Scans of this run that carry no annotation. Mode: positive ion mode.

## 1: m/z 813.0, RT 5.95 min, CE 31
{"mz_array": [417.3, 418.3],
 "intensity_array": [10000, 1375]}

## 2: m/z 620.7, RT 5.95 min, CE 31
{"mz_array": [225.1, 302.1, 309.2, 310.3, 311.0, 311.9, 319.5, 353.1, 366.2, 367.3, 368.3, 376.0, 422.1, 423.1, 424.0, 465.2, 466.2, 467.2, 576.6, 577.3, 578.3, 579.2],
 "intensity_array": [400, 299, 330, 415, 1011, 611, 482, 454, 1246, 4075, 506, 376, 3958, 10000, 3467, 1337, 285, 753, 478, 3538, 933, 1324]}

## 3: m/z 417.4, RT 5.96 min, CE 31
{"mz_array": [175.2, 215.0, 269.9, 304.1, 305.2, 306.3, 360.8, 361.8, 378.4, 384.7, 391.2, 398.8, 400.3],
 "intensity_array": [603, 257, 103, 161, 10000, 2024, 787, 386, 557, 583, 272, 110, 236]}

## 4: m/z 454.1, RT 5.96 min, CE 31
{"mz_array": [227.3, 281.0, 301.3, 324.2, 325.0, 363.8, 364.8, 374.9, 406.8, 407.6, 411.0, 420.8, 421.5, 422.5, 423.3, 426.0, 435.5, 436.7, 439.6, 444.8, 453.8, 454.5],
 "intensity_array": [1644, 2118, 1876, 1755, 1781, 10000, 2742, 2773, 1826, 2334, 3987, 3413, 7539, 1959, 2230, 2355, 3269, 7578, 2335, 1818, 2487, 3462]}

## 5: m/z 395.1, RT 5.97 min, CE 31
{"mz_array": [153.0, 264.1, 264.8],
 "intensity_array": [10000, 485, 2010]}

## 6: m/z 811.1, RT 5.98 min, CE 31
{"mz_array": [415.7, 416.6, 417.4],
 "intensity_array": [104, 1656, 10000]}

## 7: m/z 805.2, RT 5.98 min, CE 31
{"mz_array": [594.6, 649.4, 650.0, 664.6, 692.7, 731.9, 736.7, 744.5, 754.8, 757.9, 758.8, 759.7, 760.4, 761.9, 764.6, 771.7, 772.5, 773.3, 785.6, 786.7, 787.7, 790.2],
 "intensity_array": [3884, 4207, 5854, 6040, 4124, 4033, 5869, 6650, 4946, 6748, 6016, 5742, 7446, 7173, 6416, 9536, 7866, 6338, 10000, 8931, 4695, 4497]}

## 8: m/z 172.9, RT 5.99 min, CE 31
{"mz_array": [141.1, 158.9],
 "intensity_array": [10000, 125]}

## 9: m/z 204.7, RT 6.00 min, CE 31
{"mz_array": [126.1, 149.2, 154.2, 157.0, 158.0, 159.0, 160.1, 161.0, 162.3, 163.2, 170.1, 172.0, 173.0, 174.1, 175.0, 176.1, 177.1, 179.0, 186.1, 187.1, 187.9, 205.1],
 "intensity_array": [140, 328, 233, 169, 350, 1292, 1055, 10000, 217, 201, 703, 346, 769, 131, 228, 208, 726, 2296, 719, 2269, 177, 158]}

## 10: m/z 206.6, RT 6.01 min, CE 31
{"mz_array": [123.1, 133.2, 137.3, 149.0, 151.1, 160.1, 161.0, 162.0, 163.1, 164.0, 165.1, 174.0, 175.0, 177.0, 178.1, 179.1, 188.1, 189.1, 191.2, 192.0, 192.9, 195.0],
 "intensity_array": [865, 1068, 799, 1058, 1481, 1097, 10000, 4199, 6519, 651, 1771, 9585, 8735, 5425, 1096, 4272, 2788, 3655, 1636, 1241, 1506, 710]}

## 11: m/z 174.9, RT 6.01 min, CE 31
{"mz_array": [141.0, 142.2, 143.0, 160.8],
 "intensity_array": [108, 245, 10000, 140]}

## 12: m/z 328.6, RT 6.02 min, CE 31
{"mz_array": [294.9, 296.7, 314.0, 314.7],
 "intensity_array": [252, 10000, 320, 568]}

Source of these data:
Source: Rattus norvegicus
Acquired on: Thermo Q Exactive Orbitrap
Sample: material: brain tissue; method: positive mode, reversed phase C18-PFP; chromatography: Reversed phase; ACE Excel 2 C18-PFP (100 x 2.1mm, 2um)
Data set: Cocaine administration and withdrawal
Accession: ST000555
